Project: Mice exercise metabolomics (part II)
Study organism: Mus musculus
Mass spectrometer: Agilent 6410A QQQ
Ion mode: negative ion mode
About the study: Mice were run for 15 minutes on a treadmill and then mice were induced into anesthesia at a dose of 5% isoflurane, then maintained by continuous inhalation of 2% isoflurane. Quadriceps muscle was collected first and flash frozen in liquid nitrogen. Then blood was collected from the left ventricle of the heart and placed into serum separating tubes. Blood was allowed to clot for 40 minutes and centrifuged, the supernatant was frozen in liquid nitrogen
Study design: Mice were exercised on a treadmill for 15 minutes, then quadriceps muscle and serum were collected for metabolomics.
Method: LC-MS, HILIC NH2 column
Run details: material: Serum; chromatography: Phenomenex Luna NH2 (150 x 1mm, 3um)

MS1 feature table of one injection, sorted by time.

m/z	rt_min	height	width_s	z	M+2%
121.029	8.84	7.3e2	11	-	-
276.051	8.87	1.2e3	56	-	-
180.992	8.89	1.3e3	104	-	-
259.926	8.89	8.5e2	9	-	-
329.099	8.91	9.7e2	10	-	-
251.037	8.92	8.1e2	10	-	-
444.984	8.94	8.3e2	7	-	-
288.911	8.96	2.0e3	143	-	-
336.902	8.96	7.9e2	9	-	-
372.137	8.96	7.3e2	30	-	-
177.041	8.97	1.2e3	12	-	-
235.185	8.97	1.1e3	7	-	-
644.959	8.99	1.2e3	15	-	-
271.158	8.99	1.0e3	74	-	-
136.938	8.99	1.0e3	43	-	-
287.913	9.01	7.6e2	15	-	-
290.071	9.01	7.1e2	9	-	-
177.045	9.06	1.0e3	20	-	-
199.170	9.06	9.3e2	10	-	-
280.984	9.07	1.1e3	37	-	-
174.957	9.11	9.9e2	50	-	-
195.039	9.11	9.4e2	10	-	-
172.833	9.11	8.8e2	56	-	-
225.081	9.11	8.6e2	83	-	-
261.131	9.11	8.1e2	5	-	-
143.109	9.12	2.0e3	142	-	-
256.239	9.12	1.7e3	54	-	-
235.182	9.12	1.1e3	59	-	-
394.978	9.12	7.3e2	9	-	-
331.108	9.14	1.1e3	14	-	-
262.064	9.16	9.9e2	41	-	-
241.217	9.17	9.0e2	25	-	-
284.268	9.21	8.9e2	21	-	-
276.054	9.22	1.1e3	10	-	-
250.040	9.24	1.1e3	6	-	-
177.041	9.24	9.6e2	21	-	-
194.987	9.26	9.9e2	23	-	-
138.022	9.31	7.2e2	41	-	-
209.937	9.32	1.5e3	43	-	-
331.105	9.36	1.2e3	30	-	-
180.993	9.37	1.3e3	7	-	-
195.038	9.37	8.0e2	10	-	-
336.902	9.39	8.3e2	7	-	-
304.059	9.39	7.2e2	10	-	-
121.032	9.41	9.7e2	63	-	-
280.983	9.42	8.6e2	6	-	-
162.841	9.46	1.3e3	80	-	-
164.840	9.46	7.5e2	30	-	-
277.049	9.47	8.9e2	8	-	-
332.917	9.49	1.8e3	24	-	-
347.092	9.49	1.3e3	69	-	-
250.042	9.51	1.6e3	28	-	-
341.036	9.51	1.0e3	32	-	-
334.150	9.51	9.8e2	119	-	-
317.095	9.51	9.4e2	18	-	-
259.922	9.52	1.1e3	19	-	-
284.271	9.52	8.4e2	14	-	-
389.122	9.52	7.6e2	21	-	-
388.134	9.54	1.2e3	53	-	-
271.161	9.54	1.1e3	12	-	-
170.835	9.54	9.1e2	82	-	-
277.055	9.54	8.5e2	58	-	-
332.086	9.54	8.0e2	6	-	-
225.081	9.54	7.7e2	7	-	-
162.840	9.56	1.5e3	17	-	-
365.033	9.56	1.4e3	34	-	-
326.029	9.56	1.4e3	20	-	-
317.087	9.56	9.3e2	9	-	-
241.218	9.56	8.0e2	9	-	-
311.912	9.56	7.7e2	12	-	-
333.110	9.56	7.4e2	11	-	-
257.927	9.57	1.3e3	41	-	-
251.039	9.57	8.1e2	33	-	-
329.923	9.57	7.8e2	21	-	-
389.022	9.57	7.7e2	34	-	-
316.065	9.59	1.7e3	83	-	-
487.290	9.59	1.1e3	44	-	-
297.032	9.59	9.2e2	43	-	-
276.935	9.59	9.0e2	21	-	-
389.130	9.59	7.4e2	10	-	-
276.051	9.61	1.6e3	24	-	-
329.095	9.61	1.4e3	47	-	-
199.171	9.61	1.2e3	66	-	-
336.901	9.61	1.0e3	48	-	-
280.987	9.61	9.6e2	10	-	-
194.988	9.61	9.4e2	10	-	-
135.973	9.61	9.0e2	14	-	-
277.050	9.61	8.2e2	10	-	-
372.134	9.61	7.7e2	34	-	-
318.060	9.61	7.3e2	13	-	-
275.058	9.61	7.1e2	8	-	-
271.090	9.62	1.2e3	17	-	-
209.935	9.64	1.4e3	27	-	-
172.831	9.64	7.4e2	17	-	-
271.157	9.66	8.7e2	21	-	-
331.921	9.66	8.2e2	32	-	-
177.039	9.67	1.0e3	18	-	-
290.069	9.67	7.5e2	4	-	-
356.999	9.67	7.3e2	23	-	-
330.082	9.69	1.6e3	65	-	-
280.983	9.69	1.1e3	13	-	-
330.977	9.69	9.4e2	8	-	-
241.222	9.69	7.7e2	6	-	-
234.005	9.69	7.3e2	20	-	-
253.010	9.69	7.3e2	10	-	-
227.203	9.71	1.4e3	70	-	-
390.129	9.71	7.9e2	24	-	-
233.923	9.76	1.0e3	16	-	-
341.032	9.76	8.0e2	12	-	-
276.934	9.77	7.5e2	20	-	-
233.927	9.79	1.5e3	36	-	-
326.032	9.79	1.2e3	57	-	-
347.094	9.79	1.2e3	31	-	-
276.053	9.79	1.2e3	14	-	-
262.067	9.79	8.7e2	6	-	-
250.981	9.81	1.3e3	25	-	-
326.027	9.81	1.0e3	12	-	-
174.957	9.82	8.9e2	55	-	-
135.972	9.82	8.5e2	8	-	-
168.837	9.82	8.2e2	27	-	-
280.985	9.82	8.1e2	48	-	-
287.910	9.82	7.5e2	10	-	-
339.036	9.84	1.9e3	178	-	-
263.057	9.86	2.1e3	83	-	-
174.960	9.86	7.5e2	7	-	-
130.992	9.87	1.2e3	8	-	-
334.146	9.87	7.7e2	10	-	-
327.021	9.89	1.2e3	43	-	-
180.994	9.91	9.7e2	17	-	-
314.910	9.91	8.3e2	5	-	-
470.253	9.91	7.2e2	31	1	81
121.033	9.92	9.9e2	9	-	-
177.042	9.94	1.0e3	25	-	-
304.068	9.96	8.9e2	15	-	-
444.980	9.96	7.4e2	33	-	-
143.110	9.97	1.7e3	151	-	-
388.138	9.97	1.1e3	8	-	-
304.062	9.97	7.6e2	15	-	-
325.024	10.01	2.2e3	7	-	-
271.160	10.01	1.0e3	6	-	-
275.060	10.01	7.6e2	9	-	-
194.908	10.02	1.3e3	26	-	-
288.068	10.02	1.1e3	11	-	-
327.027	10.02	1.0e3	12	-	-
313.909	10.02	7.7e2	13	-	-
312.913	10.06	1.8e3	8	-	-
130.994	10.06	1.3e3	76	-	-
271.088	10.06	1.2e3	26	-	-
230.986	10.07	1.1e3	8	-	-
287.911	10.07	8.2e2	8	-	-
250.985	10.09	1.5e3	29	-	-
276.053	10.09	1.4e3	16	-	-
170.838	10.09	1.2e3	12	-	-
330.921	10.11	1.8e3	109	-	-
171.142	10.11	1.6e3	11	-	-
341.034	10.11	1.0e3	90	-	-
211.934	10.11	8.1e2	61	-	-
136.937	10.12	1.1e3	54	-	-
233.926	10.12	1.0e3	7	-	-
334.151	10.12	9.6e2	44	-	-
330.080	10.14	1.5e3	30	-	-
331.105	10.16	1.6e3	53	-	-
121.032	10.16	9.9e2	8	-	-
257.926	10.16	8.2e2	36	-	-
209.937	10.17	1.9e3	19	-	-
250.042	10.17	1.2e3	22	-	-
253.015	10.17	7.6e2	6	-	-
390.129	10.19	7.2e2	19	-	-
161.844	10.21	1.2e3	100	-	-
430.974	10.21	8.3e2	12	-	-
317.096	10.21	8.2e2	23	-	-
174.960	10.21	8.1e2	4	-	-
259.924	10.21	7.5e2	31	-	-
195.037	10.22	1.0e3	20	-	-
173.959	10.24	1.2e3	31	-	-
271.087	10.26	1.0e3	42	-	-
314.907	10.26	9.2e2	28	-	-
644.960	10.26	7.1e2	99	-	-
193.055	10.29	2.1e3	12	-	-
372.134	10.29	7.8e2	36	-	-
494.968	10.29	7.8e2	14	-	-
174.957	10.32	1.2e3	7	-	-
594.964	10.32	7.3e2	30	-	-
389.121	10.34	1.0e3	33	-	-
171.140	10.36	1.8e3	129	-	-
256.237	10.37	1.5e3	86	-	-
332.918	10.37	9.7e2	127	-	-
356.996	10.37	9.3e2	16	-	-
880.022	10.39	9.0e2	162	-	-
209.066	10.39	8.8e2	25	-	-
431.179	10.39	7.4e2	13	-	-
417.072	10.41	1.5e3	10	-	-
195.035	10.41	1.0e3	13	-	-
164.837	10.41	8.6e2	22	-	-
256.239	10.44	1.3e3	11	-	-
275.054	10.44	7.1e2	13	-	-
209.936	10.46	1.6e3	44	-	-
390.129	10.46	7.6e2	9	-	-
417.076	10.47	1.4e3	80	-	-
330.975	10.47	1.0e3	46	-	-
336.899	10.47	1.0e3	70	-	-
304.065	10.47	8.9e2	56	-	-
261.130	10.47	8.0e2	16	-	-
262.066	10.47	7.7e2	6	-	-
288.070	10.49	1.4e3	92	-	-
235.184	10.49	1.1e3	43	-	-
136.936	10.49	9.6e2	27	-	-
280.988	10.49	7.8e2	20	-	-
423.096	10.49	7.5e2	37	-	-
250.985	10.51	1.6e3	17	-	-
193.058	10.54	2.0e3	9	-	-
129.093	10.54	9.8e2	44	-	-
373.124	10.54	7.3e2	20	-	-
132.870	10.56	7.9e2	29	-	-
251.036	10.57	8.1e2	28	-	-
250.044	10.59	1.3e3	78	-	-
209.070	10.59	8.6e2	14	-	-
257.925	10.59	7.7e2	15	-	-
241.220	10.59	7.6e2	57	-	-
126.906	10.61	9.2e2	29	-	-
152.940	10.61	7.8e2	67	-	-
234.925	10.62	1.1e3	59	-	-
176.984	10.64	1.1e3	41	-	-
287.913	10.64	7.9e2	55	-	-
194.990	10.64	7.9e2	12	-	-
177.042	10.66	1.0e3	13	-	-
277.053	10.67	9.1e2	49	-	-
193.057	10.69	2.1e3	47	1	-
317.095	10.71	1.2e3	28	-	-
232.998	10.71	1.0e3	10	-	-
380.976	10.71	7.4e2	10	-	-
162.842	10.72	2.1e3	74	-	-
208.073	10.72	1.4e3	90	-	-
262.061	10.72	8.1e2	10	-	-
174.955	10.74	1.1e3	37	-	-
288.068	10.74	1.1e3	7	-	-
331.107	10.76	1.6e3	67	-	-
173.958	10.77	7.5e2	14	-	-
209.063	10.77	7.4e2	12	-	-
230.989	10.79	1.0e3	46	-	-
234.003	10.79	8.2e2	20	-	-
284.270	10.79	8.1e2	54	-	-
172.833	10.81	9.4e2	54	-	-
194.988	10.81	8.6e2	8	-	-
255.824	10.82	7.4e2	6	-	-
144.068	10.84	8.0e2	11	-	-
271.156	10.86	7.3e2	11	-	-
288.069	10.89	1.3e3	36	-	-
164.838	10.89	1.1e3	41	-	-
194.908	10.91	1.3e3	19	-	-
326.032	10.92	8.8e2	8	-	-
389.130	10.92	8.3e2	37	-	-
880.022	10.94	1.0e3	135	-	-
489.279	10.96	8.1e2	21	-	-
257.817	10.96	7.6e2	10	-	-
339.036	10.97	2.2e3	57	-	-
316.067	10.97	1.2e3	13	-	-
234.927	10.97	1.1e3	12	-	-
92.930	10.99	1.2e3	75	-	-
251.037	10.99	8.0e2	15	-	-
330.082	11.01	1.6e3	77	-	-
194.912	11.01	9.9e2	8	-	-
423.098	11.01	8.7e2	9	-	-
150.887	11.01	7.3e2	5	-	-
177.038	11.02	1.1e3	29	-	-
199.171	11.02	9.2e2	83	-	-
211.063	11.02	7.8e2	24	-	-
289.096	11.06	7.7e2	21	-	-
262.065	11.07	8.9e2	11	-	-
232.998	11.11	8.4e2	10	-	-
193.056	11.12	1.9e3	97	-	-
135.973	11.12	7.2e2	48	-	-
271.089	11.16	7.5e2	24	-	-
255.824	11.16	7.1e2	26	-	-
390.131	11.17	8.6e2	9	-	-
194.908	11.21	1.2e3	11	-	-
329.097	11.21	1.0e3	18	-	-
94.927	11.22	8.1e2	60	-	-
347.092	11.24	1.4e3	79	-	-
121.031	11.24	1.0e3	88	-	-
116.966	11.24	9.7e2	70	-	-
314.906	11.24	8.9e2	46	-	-
176.985	11.27	1.1e3	53	-	-
287.915	11.27	9.4e2	20	-	-
177.042	11.27	8.9e2	7	-	-
129.093	11.29	8.7e2	12	-	-
341.031	11.29	7.3e2	8	-	-
132.871	11.31	1.0e3	30	-	-
327.020	11.32	1.4e3	41	-	-
304.063	11.32	1.1e3	21	-	-
503.276	11.32	8.2e2	25	-	-
94.929	11.32	7.6e2	8	-	-
263.059	11.34	1.7e3	28	-	-
251.034	11.34	8.3e2	7	-	-
126.908	11.34	7.5e2	9	-	-
250.983	11.37	1.7e3	54	-	-
180.995	11.37	8.5e2	15	-	-
503.271	11.37	8.0e2	20	-	-
330.972	11.37	7.7e2	16	-	-
235.183	11.41	9.8e2	33	-	-
129.095	11.41	8.1e2	13	-	-
277.053	11.44	8.0e2	10	-	-
209.065	11.44	7.9e2	9	-	-
288.070	11.46	1.4e3	57	-	-
389.122	11.46	9.0e2	28	-	-
212.935	11.46	7.6e2	19	-	-
417.072	11.47	8.7e2	11	-	-
252.983	11.51	1.0e3	19	-	-
230.987	11.51	8.3e2	10	-	-
251.038	11.51	7.7e2	9	-	-
333.107	11.51	7.6e2	47	-	-
347.091	11.52	1.3e3	14	-	-
316.065	11.54	1.6e3	133	-	-
347.095	11.56	1.3e3	26	-	-
159.847	11.56	1.2e3	94	-	-
201.806	11.56	8.4e2	22	-	-
255.827	11.56	8.3e2	29	-	-
116.967	11.57	1.0e3	24	-	-
341.038	11.57	8.3e2	10	-	-
255.822	11.57	7.9e2	18	-	-
271.087	11.57	7.6e2	14	-	-
277.056	11.59	8.5e2	30	-	-
241.221	11.59	7.5e2	4	-	-
330.083	11.61	1.5e3	35	-	-
470.262	11.61	1.2e3	12	-	-
257.823	11.61	8.3e2	47	-	-
276.053	11.64	1.5e3	84	-	-
374.144	11.64	8.2e2	6	-	-
529.292	11.64	8.1e2	18	-	-
177.039	11.64	8.1e2	8	-	-
489.281	11.66	7.9e2	31	-	-
336.902	11.67	1.0e3	10	-	-
209.065	11.67	7.8e2	22	-	-
327.025	11.69	1.3e3	8	-	-
174.833	11.69	8.2e2	59	-	-
263.055	11.71	1.8e3	71	-	-
256.240	11.71	1.5e3	18	-	-
252.981	11.71	8.1e2	12	-	-
253.021	11.71	8.0e2	9	-	-
292.892	11.72	8.7e2	10	-	-
211.936	11.72	7.9e2	50	-	-
257.927	11.76	8.1e2	74	-	-
130.997	11.76	7.8e2	6	-	-
515.284	11.77	8.5e2	38	-	-
211.064	11.77	7.7e2	19	-	-
365.032	11.77	7.2e2	36	-	-
330.977	11.79	8.4e2	16	-	-
529.291	11.79	7.8e2	16	-	-
192.071	11.79	7.5e2	121	-	-
234.926	11.81	1.7e3	45	-	-
330.924	11.82	1.4e3	16	-	-
472.250	11.84	9.4e2	70	-	-
161.844	11.86	1.4e3	87	-	-
257.820	11.86	9.6e2	35	-	-
201.803	11.87	1.0e3	11	-	-
389.122	11.87	9.1e2	12	-	-
262.061	11.87	7.3e2	8	-	-
252.993	11.89	9.9e2	8	-	-
271.089	11.89	7.8e2	34	-	-
503.270	11.91	1.2e3	9	-	-
334.148	11.91	1.0e3	71	-	-
235.184	11.91	9.3e2	34	-	-
230.986	11.91	8.1e2	15	-	-
513.299	11.91	7.3e2	8	-	-
255.825	11.92	8.8e2	22	-	-
130.994	11.92	7.8e2	13	-	-
270.939	11.94	7.5e2	19	-	-
233.926	11.96	1.7e3	48	-	-
330.080	11.96	1.7e3	44	-	-
329.095	11.96	1.2e3	91	-	-
326.030	11.96	1.1e3	62	-	-
250.043	11.96	1.1e3	40	-	-
177.034	11.96	7.9e2	12	-	-
195.035	11.97	1.6e3	60	-	-
326.025	11.97	8.1e2	14	-	-
164.838	11.99	1.2e3	61	-	-
212.931	11.99	8.0e2	24	-	-
372.136	11.99	8.0e2	11	-	-
470.257	12.01	1.5e3	146	-	-
341.035	12.01	1.2e3	57	-	-
331.107	12.02	1.8e3	72	-	-
289.912	12.02	8.3e2	8	-	-
304.067	12.04	9.2e2	32	-	-
252.983	12.04	8.2e2	7	-	-
285.100	12.06	2.0e3	18	-	-
317.094	12.06	1.2e3	67	-	-
314.909	12.06	1.0e3	53	-	-
209.069	12.07	8.4e2	11	-	-
333.108	12.09	8.1e2	18	-	-
423.090	12.09	8.1e2	7	-	-
288.068	12.11	1.1e3	7	-	-
250.982	12.14	1.8e3	50	-	-
327.017	12.14	1.6e3	31	-	-
330.920	12.14	1.6e3	9	-	-
174.830	12.14	7.4e2	5	-	-
253.017	12.14	7.3e2	8	-	-
285.104	12.16	2.0e3	12	-	-
132.870	12.16	1.3e3	43	-	-
115.077	12.16	1.1e3	69	-	-
195.037	12.17	1.4e3	18	-	-
